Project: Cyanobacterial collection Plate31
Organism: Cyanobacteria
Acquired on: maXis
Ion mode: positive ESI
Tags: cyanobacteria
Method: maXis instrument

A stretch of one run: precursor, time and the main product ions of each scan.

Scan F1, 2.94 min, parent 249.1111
++++ (>60%): 249.1089
++ (5-25%): 231.0347 181.0906 173.0560 95.9317 95.0836 142.9811 227.0828 129.0508 144.0561 178.1512 189.0338 211.2140 231.1013 227.0019 244.9977 157.0294 161.9734 177.0450 144.0943 221.0650 242.0235 133.0822 154.0336 101.0609 170.9730 229.1358 88.9166 204.0277 231.9189 236.7875 99.8759 105.0714 191.1026 175.0146 189.0092

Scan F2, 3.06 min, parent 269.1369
++++ (>60%): 269.1354
++ (5-25%): 250.1519 229.2149 267.1212 113.0661 262.1500 216.1391 211.1965 248.1539 143.0806 127.0337 166.0821 95.0855 147.0549 168.9698 177.9837 138.0524 101.0590 119.0931 161.0501 246.0640 125.9950 265.0614 129.0176 209.0673 224.1083 257.1632 109.1038 127.0157 203.1388 227.0047 247.2268 125.0051 193.0305 193.1946 210.0440

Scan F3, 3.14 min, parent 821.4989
++++ (>60%): 821.4971
++ (5-25%): 390.1203 480.1707 648.4594 484.7273 419.0791 478.1813 490.1936 269.1387 270.1371 421.2127 559.3926 552.1298 507.1750 390.9895 406.2793 567.2101 817.3408 243.0953 275.2019 465.8970 790.1136 301.1458 374.1852 711.9280 795.0611 74.9342 325.0352 641.6607 421.1432 544.2733 447.2209 464.1465 471.2131 517.2056 579.0978

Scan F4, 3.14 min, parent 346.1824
++++ (>60%): 269.1365
++ (5-25%): 270.1396 346.1806 258.7717 241.0053 225.1201 202.9890 135.1198 326.2096 119.8439 273.1423 344.2101 136.0795 149.0969 269.0893 269.1976 316.1729 100.0970 291.1317 79.0801 109.0957 145.1045 88.0742 301.2083 178.9653 341.2388 211.0640 230.0500 105.0675 199.0807 250.2879 264.0618 282.1872 287.1621 289.1384 176.1014

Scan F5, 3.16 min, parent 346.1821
++++ (>60%): 269.1362
++ (5-25%): 346.1808 270.1367 282.1896 285.0205 164.8968 129.0991 344.1918 275.0561 251.9778 254.1593 329.2426 155.0529 270.1796
+ (<5%): 129.9212 145.1018 226.1151 270.7687 155.0851 260.1111 181.0691 268.1519 121.0165 269.0913 273.9910 225.0808 268.1258 112.9032 199.1393 233.1023 234.1153 258.9889 266.1095 267.1216 118.9759 180.0235

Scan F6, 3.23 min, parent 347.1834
++++ (>60%): 269.1362
++ (5-25%): 347.1823 270.1421 315.2074 284.1749 130.9807 141.0031 296.1518 223.1297 151.0742 250.9841 289.1248 159.0777 226.2157 345.0877 78.0833 181.0909 261.0497 329.2468 345.1797 262.7083 243.1356 275.9584 137.1026 192.1360 153.1311 262.3021 295.2483 197.0835 215.1138 267.1788 268.1608 145.0967 165.1016 189.0724 345.1432

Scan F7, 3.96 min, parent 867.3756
++++ (>60%): 453.1675
+++ (25-60%): 454.1718
++ (5-25%): 455.1756 456.1740 437.1951 592.0623 453.4884 704.2930 589.0637 623.9579 520.2379 758.3120 457.1746 666.2363 422.8930
+ (<5%): 107.9636 345.0951 474.1856 592.2415 99.9059 485.2531 596.3266 863.5646 273.1191 438.2003 471.1482 208.9297 408.9995 353.1459 452.2178 281.1000 865.2323 783.2162 704.2543

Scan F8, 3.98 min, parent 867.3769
++++ (>60%): 453.1671
++ (5-25%): 454.1790 783.2107 273.1784 437.1917 293.2341 374.1201 358.3073 570.2429 637.3068 295.1868 456.1655 298.8913 405.8943 632.2578 636.2877 624.2812 605.2930 787.1960 349.1629 519.2489 667.3054 233.1089 265.1236 274.1826 383.1935 461.1921 546.1553 646.8284 786.2135 419.8087 450.2521 521.1281 645.1035
+ (<5%): 601.6213 784.3452

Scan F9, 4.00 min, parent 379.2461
++++ (>60%): 379.2489
++ (5-25%): 361.2479 133.0870 153.1287 374.9439 335.2360 243.9462 212.9998 307.1503 313.2141 231.1349 331.2197 337.1554 172.1228 275.2381 244.0830 240.1501 115.0814 183.0620 194.0221 259.1303 333.1367 351.2224 358.8951 137.1376 255.1093 362.2321 319.1844 105.0675 340.1917 259.1661 265.1559 293.2000 321.1323 349.1591 169.1021

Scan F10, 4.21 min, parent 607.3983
++++ (>60%): 315.1937
++ (5-25%): 316.1985 317.2010
+ (<5%): 175.1081 212.2571 111.0712

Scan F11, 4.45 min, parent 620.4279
++++ (>60%): 328.2277
++ (5-25%): 315.1931 330.2395 319.1928 319.2168 318.1951 315.0994 554.3858 391.1349 324.0921 253.0535 372.2126 618.1548 390.1878 458.1623 179.0557 267.1657 471.0703 586.2653 285.1722 331.1924 555.3797 227.1791 271.1983 314.1940 319.1523 320.0453 365.3485 373.1784 573.4122 312.2532 328.7196 294.2436 311.0867 312.8725 495.3756

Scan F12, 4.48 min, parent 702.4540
++++ (>60%): 397.2195
++ (5-25%): 328.2284 398.2224 279.1596 329.2307 255.1232 399.2177 397.2901
+ (<5%): 397.1584 110.0810 331.1957 483.1504 155.0827 347.1163 256.1165 397.1085 403.2095 633.4635 309.9536 378.1372 297.1660 280.1512 611.2953 685.2974 396.1696 273.1747 339.2119 367.1382 522.2365 634.4607 652.4021 266.1450 395.1743 406.3250 99.0561 553.0598

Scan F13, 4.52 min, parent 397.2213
++++ (>60%): 397.2202
++ (5-25%): 328.2243 279.1504
+ (<5%): 255.1151 267.1546 330.2360 264.7671 329.2198 189.1626 301.2144 358.9742 269.0852 265.1785 339.9420 119.9092 313.1577 340.1255 317.1607 328.0308 169.0477 124.9675 328.8062 356.1404 339.1832 271.2147 393.1093 254.1057 280.1497 292.1852 232.8232 244.2353 285.1793 332.1855 215.0232 273.1092 303.1854

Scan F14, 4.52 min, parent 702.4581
++++ (>60%): 397.2195
+++ (25-60%): 398.2248
++ (5-25%): 255.1209 279.1595 328.2224 329.2273
+ (<5%): 401.2382 265.1387 399.2174 395.2351 339.1806 141.0598 396.1694 167.1434 400.2182 284.1748 142.9428 164.9788 159.9838 397.1485 84.9037 451.2067

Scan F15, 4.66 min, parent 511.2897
++++ (>60%): 511.2867 277.1771
++ (5-25%): 278.1786 256.1738 509.2793 239.2320 257.1746 293.2001 431.9203 265.1431 95.9845 388.7143 495.3748 457.1153 222.0875 315.1934
+ (<5%): 210.1369 470.2330 493.3051 142.1327 226.9603 267.1627 279.0451 255.1221 287.2970 328.2320 339.1355 442.7959 269.1364 317.2319 325.7281 338.1211 279.1862

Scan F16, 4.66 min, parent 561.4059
++++ (>60%): 328.2223
+++ (25-60%): 329.2316
++ (5-25%): 330.2344 96.9403 239.1458 274.1728 289.0674 328.1392 285.1797 201.1585 535.9894 310.1680 273.1719 522.4240 308.1628 345.1581 377.1014 558.3248 309.1418 335.1086 256.9469 333.1478 333.2095 293.2035 307.1722 559.3221 227.0293 305.2003 311.1712 329.1711 220.1373 277.1750 306.0980 523.4091
+ (<5%): 311.2083 256.1701

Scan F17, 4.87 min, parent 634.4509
++++ (>60%): 328.2228 329.2128
++ (5-25%): 330.2098 257.7831 327.1949 262.1278 260.0119
+ (<5%): 130.8258 226.9510 238.2692 370.2261 243.0051 328.1403 258.0388 434.0360 345.1799 615.8063 285.2191 329.6606 380.1526 205.7942 228.1970 361.0434 310.2096 331.1741 405.1573 544.0638 288.0866 241.1163 474.4540 572.4069 333.1688

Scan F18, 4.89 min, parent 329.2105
++++ (>60%): 329.2081
++ (5-25%): 285.2255
+ (<5%): 274.3207 106.0919 271.7982 327.1970 261.9280 83.0198 187.0606 204.1131 133.1052 207.1726 165.0533 219.1017 267.0061 216.1061 297.1212 60.9292 153.0472 317.0046 198.2445 263.0630 211.1186 273.1221 284.9501 93.9787 198.9906 199.8872 223.1413 268.2922 111.1150 72.8996 131.0945 198.8923 228.7534 270.2681

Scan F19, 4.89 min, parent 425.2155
++++ (>60%): 425.2135
++ (5-25%): 423.2792 329.2191 422.2052 204.0562 258.0674 327.1948 278.8785 313.0271 423.2364 377.2631 279.1610 271.1752 287.1751 329.1987 368.1381 212.0623 357.2151 305.2415 211.0261 185.1059 285.2794 215.1018 313.1117 285.1753 317.2101 341.2346 345.1761 195.0489 255.1217 328.2156 330.2258 379.2372 236.2096 387.1868 331.2102

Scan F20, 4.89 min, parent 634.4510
++++ (>60%): 328.2241 329.2130
++ (5-25%): 330.2074 299.9205 329.0045 384.1831 328.3435 342.2133 79.9870 331.2221 162.0165 333.2061 327.1300 367.7716 363.1565 534.2712 311.1848 405.2684 461.2086 185.1357 631.7567 258.8065 312.0596 286.1104 348.1813 175.1200 297.1627 54.8911 166.9323 245.1130
+ (<5%): 327.1948

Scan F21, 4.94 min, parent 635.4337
++++ (>60%): 329.2104 328.2244
+++ (25-60%): 330.2119
++ (5-25%): 331.2252
+ (<5%): 301.1451 116.0526 200.8110 295.9492 207.9753 330.1627 222.7905 307.0939 594.3782 274.0436 322.9532 333.2120 633.4474 329.1335 245.0256 307.1602 326.1945 140.1392 285.2120 329.9652 211.0606 401.2321 345.1758 164.1284 308.2809 169.1018 313.1960 363.1600 308.2564 310.2093 351.2255 593.3306

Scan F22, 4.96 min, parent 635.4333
++++ (>60%): 329.2100
+++ (25-60%): 330.2127 328.2249
++ (5-25%): 331.2137
+ (<5%): 331.1837 175.1094 333.1968 345.1877

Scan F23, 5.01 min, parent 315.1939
++++ (>60%): 315.1935
++ (5-25%): 313.2009 313.1692 267.1576 228.9253 299.2158 303.1937 107.0865 300.2069 233.1270 270.1702 279.9333 46.0295 125.0609 277.1266 237.1139

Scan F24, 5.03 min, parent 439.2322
++++ (>60%): 439.2318
++ (5-25%): 437.1941 342.2391 383.2158 101.9491 201.1271 330.2148 101.0628 393.1979 208.1332 291.2093 295.2068 179.0661 284.1946 301.2039 303.1829 363.1829 309.1727 343.2374 433.0245 400.2119 425.8935 213.0139 247.0767 418.2232 268.1454 307.1672
+ (<5%): 159.0259 250.1142 322.1419 357.1322 349.1734 359.2189

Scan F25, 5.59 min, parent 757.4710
++++ (>60%): 757.4698
++ (5-25%): 147.1225 177.0901 142.9331 541.1677 166.0975 162.0569 754.3751 331.1519 613.2695 339.0980 471.1515 477.2145 121.0625 347.2495 492.3053 437.1757 694.8931 326.1118 347.1679 619.3939 402.3007 328.2301 343.1192 217.0910 582.3674 655.3584 231.1041 368.2256 394.1629 456.9865 475.2774 387.1062
+ (<5%): 755.3837 379.1942 673.2975

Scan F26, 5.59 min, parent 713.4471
++++ (>60%): 713.4455
++ (5-25%): 398.0208 522.3680 323.1964 361.2230 390.3395 437.1923 359.2112 360.9786 361.1700 384.2140 567.1708 710.8539 425.1092 443.1424 702.0465 229.1025 377.1893 401.1957 226.9477 415.1800 311.1458 329.1450 337.1511 363.2396 395.1751 409.1879 621.2402 130.9326 377.2589 428.1306 301.1623 377.2256 619.4161 425.1379 337.0926

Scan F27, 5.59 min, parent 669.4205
++++ (>60%): 669.4155
++ (5-25%): 226.9447 399.2148 628.0298 183.0401 361.1942 326.1801 621.3841 359.2639 472.2494 111.0415 377.2460 574.2598 665.4852 307.1740 296.1648 423.2032 213.1068 493.4497 233.1023 330.2110 339.1838 428.9793 362.2428 579.6665 594.0530 596.8115 626.3003 666.4713 217.1057 241.0757 253.1354 273.1745 323.1999 561.2239 355.1564

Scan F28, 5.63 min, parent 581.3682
++++ (>60%): 581.3636
++ (5-25%): 355.1565
+ (<5%): 499.1871 232.0924 516.3494 242.2748 469.1708 115.0513 105.0693 306.2400 325.2175 285.1689 319.2300 487.1260 347.1643 578.3879 149.1355 292.1848 127.0382 200.2332 243.1382 262.0055 483.4564 164.9223 302.0057 333.1469 425.9755 97.8968 153.0225 244.1198 287.1311 382.9472 548.8318 170.0918 272.1459 313.1889

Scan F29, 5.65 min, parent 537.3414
++++ (>60%): 537.3389
++ (5-25%): 535.3659
+ (<5%): 110.9785 303.1237 409.0629 155.0702 426.2364 534.8963 215.0911 109.0975 321.1814 262.1145 281.1861 286.3457 199.0942 309.2179 332.1776 303.1999 425.2075 465.2449 331.1808 181.0475 335.8148 472.0978 485.2519 449.1029 105.0733 168.1145 427.2537 111.0338 233.9659 237.1488 267.1554 327.1907 346.7340 383.1729

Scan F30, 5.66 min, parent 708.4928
++++ (>60%): 708.4924
+++ (25-60%): 478.5761 357.1620 643.2782 187.0413 691.4632 218.0832 111.0372 372.1618 133.0889 311.1317 361.2166 656.8824 409.1998 455.1587 375.2243 509.2778 624.3143 356.1284 357.1130 544.2067 159.0358 318.9845 357.2121 464.1833 561.1340 269.1009 331.1989 247.0984 393.1164 413.2882 119.0887 149.0965 277.2088 321.2385 367.1416

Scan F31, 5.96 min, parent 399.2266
++++ (>60%): 363.2497
+++ (25-60%): 364.2560
++ (5-25%): 361.2252 362.2372 373.2799 173.1317 329.1520 271.1479 304.2335 306.7137 323.1998 357.1770 168.1351 310.3072 201.1861 174.0127 89.9422 276.9802 297.1725 362.1099 245.0285 384.2879 173.0008 250.8889 272.1490 271.2731 358.2008 397.2119 277.0663 165.0190 215.1686 232.1278 249.0387 335.1622 372.6765 339.1895

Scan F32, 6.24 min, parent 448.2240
++++ (>60%): 448.2252
++ (5-25%): 333.1872 384.2612 229.2203 224.1086 240.0912 280.0896 200.0926 429.2271 235.1275 163.0416 420.2364 179.0396 241.0853 152.1112 135.0826 261.1652 357.1775 382.6905 445.2946 291.2434 313.2103 383.1462 149.0286 274.1888 445.2275 242.0782 324.2422 363.1849 365.1504 419.1722 423.4124 446.2521 429.3301 142.1586 218.9426

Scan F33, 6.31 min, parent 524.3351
++++ (>60%): 524.3336
+++ (25-60%): 506.3192
++ (5-25%): 382.2360 507.3260 508.3311 361.2406 201.1981 506.3911 289.2164 397.0260 437.2752 504.5432
+ (<5%): 383.2400 159.0489 245.1441 326.2061 269.1410 299.2012 370.0965 272.2484 131.0902 203.1025 287.0610 267.1725 294.3054 364.2253 216.2304 460.3123 254.0425 266.7563 457.3189 463.2976 500.0114 179.1039 297.1495 301.1563

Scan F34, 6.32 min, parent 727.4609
++++ (>60%): 727.4591
+++ (25-60%): 361.2346
++ (5-25%): 651.2892 385.2411 467.3159 273.2279 412.2436 436.0250 463.2377 535.2940 591.2689 253.1456 395.0773 567.3289 247.0898 363.2388 390.7379 173.0564 362.2373 413.2220 674.3213 239.2321 393.1098 452.2013 698.3305 699.2144 245.1513 448.2360 526.3983 588.4074 355.0149 360.2238 387.2088 449.2773 243.1140 267.1465

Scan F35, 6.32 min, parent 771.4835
++++ (>60%): 771.4807
++ (5-25%): 689.2446 117.0692 351.2525 546.1185 503.3458 535.3124 710.1717 95.0858 369.1480 214.1226 397.0776 703.7739 226.9424 463.3576 595.4963 622.6069 208.1108 302.3560 361.1498 507.3366 699.3459 769.2490 363.1951 465.1587 487.1932 752.2906 302.1449 301.1425 375.2448 501.1291 125.0388 388.2437 325.1646 530.0805 719.4034

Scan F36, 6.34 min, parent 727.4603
++++ (>60%): 727.4603
++ (5-25%): 361.2384 385.2361 363.2213 581.3747 245.1600 179.1836 224.1356 254.0708 363.2479 343.2563 493.3180 723.5309 389.2559 393.0778 525.1930 707.4686 313.0662 516.4633 655.2730 331.1671 723.2620 91.0538 201.0935 399.2018 181.1149 227.2031 263.1566 289.1687 362.2355 388.2150 613.2362 173.0797 211.0667 301.2078 325.2253

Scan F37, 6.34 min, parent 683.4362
++++ (>60%): 683.4341
+++ (25-60%): 443.1600 651.2814
++ (5-25%): 652.2800 361.2325 372.1768 371.1521 441.1664 592.2492 345.2356 442.1550 273.1487 352.2040 653.2921 181.0869 343.2203 277.1001 200.0996 211.0841 598.3111 349.1814 471.3036 507.6678 577.2647 681.3416 152.1132 319.0741 384.1796 521.2006 551.2272 211.1304 262.7309 367.1234 375.2515 545.2160 593.2638

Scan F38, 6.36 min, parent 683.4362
++++ (>60%): 683.4287
++ (5-25%): 651.2809 361.2321 443.1597 653.2656 444.1644 591.2664 652.2814 365.1082 597.3201 619.2770 173.0217 548.2627 363.2533 438.1705 463.2060 522.2539 587.4305 428.1467 383.1689 477.2272 255.1435 397.2431 592.2350
+ (<5%): 184.0997 188.0224 248.1381 441.1630 227.1215 281.1326 334.1427 342.2127 446.4748 487.2222 249.0010 243.9859

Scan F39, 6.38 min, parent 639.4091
++++ (>60%): 639.4094
++ (5-25%): 363.2570 361.2323 399.2139 397.2143 141.0550 553.2974 263.1305 301.1422 281.1266 592.2462 320.8148 362.8648 530.0616 147.0745 305.2209 327.1842 386.2811 331.6598 484.2408 370.2454 474.6970 248.2108 268.2044 328.1894 349.2185 494.1272 567.3235 121.0627 251.9592 271.1544 302.1480 594.8693 226.7863 291.0399 518.1608

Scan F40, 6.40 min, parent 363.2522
++++ (>60%): 363.2510
+++ (25-60%): 361.2349
+ (<5%): 315.1913 264.2247 93.0686 189.0808 271.1593 279.1151 306.1852 121.1049 158.0765 256.8354 272.1697 317.9521 156.0338 320.0813 216.2685 141.0269 159.8279 223.8261 258.1159 289.9209 90.9780 169.0919 304.2382 135.0805 192.1528 215.9964 295.2793 360.7020 124.9943 167.0536 226.9514 275.1459 300.2970 354.2317
